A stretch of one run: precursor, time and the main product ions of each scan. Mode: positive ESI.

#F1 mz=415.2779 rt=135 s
295.195 100
313.205 34
415.282 22
355.216 11
355.251 6
119.086 5
331.216 4
373.228 2
373.263 1

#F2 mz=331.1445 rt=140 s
220.124 100
331.145 84
235.148 82
236.120 17
223.148 11
251.143 11
205.103 11
281.108 8
237.161 7
250.135 6

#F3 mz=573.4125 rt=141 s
453.184 100
573.416 62
471.193 21
543.848 10
487.284 10
256.969 7
235.062 7
104.105 4

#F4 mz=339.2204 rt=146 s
321.211 100
339.222 38
307.262 7
121.099 7
158.994 5
297.238 5
321.283 3
109.102 2
135.119 2
123.116 2

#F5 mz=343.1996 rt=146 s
343.202 100
302.146 31
327.078 29
163.075 16
104.110 12
247.240 9
301.142 9
265.254 8
327.015 7
283.264 7

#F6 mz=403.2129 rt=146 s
403.213 100
321.212 67
339.220 24
343.204 4
385.291 3
284.265 2
283.140 2
171.138 2
362.235 2
343.196 2

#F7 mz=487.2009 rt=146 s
487.201 100
219.054 10
341.305 10
146.981 6
307.231 5
353.129 4
443.254 2
306.232 2
327.228 1
367.245 1

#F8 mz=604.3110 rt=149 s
604.312 100
546.353 78
487.280 42
321.210 15
322.213 15
340.225 4
104.106 4
339.220 4
146.981 2
341.304 2

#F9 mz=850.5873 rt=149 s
850.590 100
546.353 70
465.236 18
487.278 16
568.336 8
104.107 1
844.571 1
747.489 1
847.882 1
341.305 1

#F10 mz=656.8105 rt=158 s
640.314 100
637.305 95
581.242 39
584.251 34
639.310 31
638.309 24
583.248 23
656.810 18
654.333 11
582.246 11

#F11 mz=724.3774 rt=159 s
724.382 100
88.113 14
88.077 12
637.304 2
581.244 1
722.047 1

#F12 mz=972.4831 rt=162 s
637.306 100
654.332 27
638.310 22
972.481 16
581.243 15
655.334 6
582.248 2
525.180 1

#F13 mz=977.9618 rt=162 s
659.288 100
660.292 62
659.788 11
661.292 7
974.777 1

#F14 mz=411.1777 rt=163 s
133.065 100
411.180 99
310.215 35
309.210 14
328.223 13
215.113 13
277.107 10
386.399 7
119.082 6
261.117 5

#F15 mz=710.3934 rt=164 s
710.394 100
659.289 17
74.098 15
637.308 2
581.237 1
650.311 1

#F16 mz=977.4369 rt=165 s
659.288 100
977.438 71
660.291 17
659.787 3

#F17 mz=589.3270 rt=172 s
589.330 100
59.062 36
531.280 1
587.477 1

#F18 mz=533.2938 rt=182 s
119.086 100
120.089 62
133.064 17
399.203 13
134.067 13
308.118 10
121.092 10
264.132 7
413.189 5
263.124 5

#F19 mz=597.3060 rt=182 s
597.312 100
537.286 63
455.137 44
269.136 14
403.210 12
59.063 8
537.308 4
473.148 2
219.175 1
88.116 1

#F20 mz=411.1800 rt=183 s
133.064 100
411.181 90
329.244 26
379.308 7
81.068 4
215.103 4
361.235 4
277.104 3
135.080 3
135.115 3

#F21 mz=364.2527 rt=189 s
323.225 100
341.235 34
329.296 25
347.305 14
255.257 7
359.246 4
364.253 4
254.257 4
327.288 3
315.273 2

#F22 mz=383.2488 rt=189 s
323.226 100
341.236 32
359.247 2
301.141 1

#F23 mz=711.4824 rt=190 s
367.282 100
711.481 67
651.539 10
329.242 7
629.476 2
669.573 2

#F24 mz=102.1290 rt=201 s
102.128 100
60.047 60
60.083 31
58.067 5
74.097 2
61.066 1
57.072 1

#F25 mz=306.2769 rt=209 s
306.277 100
289.167 8
88.115 7
289.237 6
219.175 3

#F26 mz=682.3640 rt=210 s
682.366 100
637.340 21
637.314 9
665.345 6
531.274 5
581.277 4
353.187 3
622.200 3
581.290 2
609.271 2

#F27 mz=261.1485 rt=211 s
98.975 100
140.001 40
159.032 39
159.008 16
142.076 15
141.004 11
116.984 10
160.038 10
99.981 9
141.040 6

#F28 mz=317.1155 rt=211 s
256.962 100
317.115 83
274.978 30
299.202 16
172.943 9
128.063 8
119.086 7
136.923 5
98.977 2

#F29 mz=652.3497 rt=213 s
88.113 100
88.077 34
634.459 23
592.323 17
309.275 16
532.199 11
634.509 10
592.866 6

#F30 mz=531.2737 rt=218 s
531.273 100
119.085 41
133.064 11
411.179 4
235.150 4
397.200 4
351.258 3
307.121 3
243.100 2
411.281 2

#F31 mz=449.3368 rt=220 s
59.063 100
431.391 9
417.330 9
381.301 4
375.308 4
343.015 4
109.101 2
147.115 1

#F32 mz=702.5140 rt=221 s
702.514 100
177.090 25
661.301 5
503.284 4
133.063 3
700.264 2
184.072 2
343.259 1
642.340 1
642.210 1

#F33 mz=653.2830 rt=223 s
653.281 100
597.220 26
541.156 15
636.327 5
329.098 3
409.062 3
485.099 2
369.182 2
353.000 1
580.258 1

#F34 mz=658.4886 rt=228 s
658.490 100
177.090 33
459.256 6
133.064 3
133.083 1
641.496 1
221.114 1
265.168 1

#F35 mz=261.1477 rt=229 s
98.976 100
140.002 57
159.031 30
160.035 26
160.000 19
177.043 19
99.979 16
141.004 16
201.121 13
220.098 8

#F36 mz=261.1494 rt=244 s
98.974 100
140.005 33
141.003 27
99.979 24
201.064 14
177.043 13
159.039 9
160.040 8
159.029 6
144.928 6

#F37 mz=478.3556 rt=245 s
88.113 100
478.352 45
88.077 32
391.284 2
149.023 2

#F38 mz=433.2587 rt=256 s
433.262 100
416.215 11
351.258 8
415.359 5
375.268 4
175.155 3
416.258 3
369.273 3
184.070 3
149.024 2

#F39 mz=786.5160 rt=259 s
786.517 100
768.550 28
184.072 26
59.062 8
726.689 3
483.238 2
726.244 2
756.733 2
742.803 1
732.733 1

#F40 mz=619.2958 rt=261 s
619.294 100
589.282 12
563.231 4
117.010 2
361.156 2
507.170 1
533.227 1
587.463 1
305.091 1
417.218 1

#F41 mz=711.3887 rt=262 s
711.389 100
59.063 5
505.173 2
653.340 2
651.752 1
651.314 1
285.091 1
667.826 1
651.886 1
100.111 1

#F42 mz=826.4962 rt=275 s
826.499 100
808.579 11
608.332 4
184.073 3
390.163 1
185.075 1

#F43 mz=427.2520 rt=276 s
427.250 100
179.000 21
247.064 13
164.985 10
194.993 7
180.979 6
261.082 5
263.057 4
329.140 3
410.404 3

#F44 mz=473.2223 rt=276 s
417.159 100
473.221 42
361.193 18
147.020 12
417.254 10
361.098 9
305.034 5
305.130 5
165.030 5
147.116 4

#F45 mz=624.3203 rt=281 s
624.320 100
512.194 12
568.256 11
511.192 8
567.254 3
456.131 3
455.129 3
337.183 2
336.180 2
224.055 2

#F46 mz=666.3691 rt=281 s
621.311 100
666.369 99
509.185 12
565.248 9
453.123 3
433.153 3
335.177 2
279.113 2
271.205 2
223.052 2

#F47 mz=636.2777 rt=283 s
621.309 100
565.232 35
509.182 24
621.276 20
619.297 18
184.074 13
522.953 12
271.203 5
104.110 5
219.175 2

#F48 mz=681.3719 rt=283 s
621.310 100
565.248 64
509.185 53
335.178 23
453.123 22
279.115 16
271.206 14
223.052 10
215.143 6
681.371 4

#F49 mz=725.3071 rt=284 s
643.291 100
684.234 24
624.317 6
623.318 3
683.234 2
622.313 2
102.129 2
668.200 2
621.312 1

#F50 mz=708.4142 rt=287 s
88.114 100
621.311 41
88.077 24
706.127 5
509.186 5
565.248 4
335.178 1

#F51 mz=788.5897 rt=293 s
770.570 100
788.583 89
184.073 33

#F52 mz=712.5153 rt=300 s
712.511 100
88.114 9
625.404 6
88.077 5
532.510 3
278.283 3
520.510 2
529.469 2
519.330 1
676.781 1

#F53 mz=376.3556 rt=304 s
376.354 100
256.964 53
274.975 10
257.004 4
98.974 3
316.898 3
317.025 2
292.987 2
255.958 1
316.196 1

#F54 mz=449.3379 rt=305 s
59.062 100
350.343 13
417.371 12
417.338 9
431.418 7
417.399 7
403.391 5
298.278 4
431.377 3
161.132 3

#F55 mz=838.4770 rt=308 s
838.480 100
820.586 51
184.073 15
782.432 1
817.944 1
806.547 1

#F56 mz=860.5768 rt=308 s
860.578 100
801.506 23
677.514 11
676.533 1
801.443 1
783.495 1

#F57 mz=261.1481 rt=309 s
98.976 100
159.033 56
140.001 39
160.036 18
201.064 16
140.960 13
177.044 11
158.018 11
141.005 10
141.040 10

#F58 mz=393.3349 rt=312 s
393.333 100
149.022 27
150.025 24
151.027 17
184.071 11
281.163 7
280.161 6
167.032 4
168.036 4
71.087 3

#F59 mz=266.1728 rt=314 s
150.027 100
149.023 81
266.171 62
121.029 9
182.965 9
122.033 7
205.086 7
165.009 6
224.132 5

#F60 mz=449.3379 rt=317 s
59.063 100
431.392 33
419.247 11
350.343 10
417.361 8
337.232 7
100.110 6
431.422 5
431.318 3
417.332 3

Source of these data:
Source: Ovis aries
Study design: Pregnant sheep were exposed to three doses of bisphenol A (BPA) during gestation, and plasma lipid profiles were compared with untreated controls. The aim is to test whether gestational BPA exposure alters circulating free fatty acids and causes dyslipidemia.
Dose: low
Treatment: gestational BPA
Material: plasma
Data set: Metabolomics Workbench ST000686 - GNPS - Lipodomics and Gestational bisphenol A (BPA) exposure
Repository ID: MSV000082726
